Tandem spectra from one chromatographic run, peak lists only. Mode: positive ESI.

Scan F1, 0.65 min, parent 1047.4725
idx        ProductMz  abundance
================================
1          177.0168   28
2          330.1238   24
3          401.1460   65
4          429.1401   45
5          586.5652   36
6          659.7579   33
7          970.4250   36
8          1029.4615  110
9          1030.4645  52
10         1047.4753  999

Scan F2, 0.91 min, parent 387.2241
idx        ProductMz  abundance
================================
1          110.0712   200
2          116.0705   196
3          127.0868   223
4          129.1023   910
5          130.0863   150
6          136.0759   159
7          147.1129   150
8          155.0817   856
9          155.1180   341
10         171.1129   157
11         173.1284   192
12         175.1192   157
13         187.1079   844
14         199.1084   194
15         203.1028   527
16         213.1235   162
17         217.1186   999
18         256.1296   232
19         268.1658   277
20         274.1398   411
21         326.2077   268
22         343.2345   422

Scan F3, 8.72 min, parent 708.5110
idx        ProductMz  abundance
================================
1          123.0804   36
2          172.8762   11
3          315.2617   21
4          341.1030   11
5          388.0862   11
6          439.2027   52
7          495.2661   572
8          496.2721   56
9          551.3287   999
10         552.3330   180
11         582.7893   11
12         607.3917   656
13         608.3950   122
14         663.4547   155
15         664.4584   39
16         677.5867   15

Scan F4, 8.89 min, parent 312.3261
idx        ProductMz  abundance
================================
1          114.0819   37
2          123.0416   94
3          154.9600   31
4          158.9871   27
5          175.8269   33
6          181.0836   315
7          183.0629   99
8          195.0994   112
9          197.0792   40
10         200.0467   31
11         231.2698   35
12         255.1205   131
13         263.9601   36
14         270.2797   39
15         271.1798   35
16         271.2827   33
17         312.3264   999

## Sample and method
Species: Pseudomonas sp. GM78
MS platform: Q Exactive
Preparation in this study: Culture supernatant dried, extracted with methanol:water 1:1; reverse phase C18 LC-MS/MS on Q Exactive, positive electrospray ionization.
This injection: extract: methanol-water (1:1); medium: R2A; method: C18 reverse phase, positive mode, Q Exactive; strain: Pseudomonas sp. GM78; material: culture supernatant
Study: Populus trees 153 microbial isolates
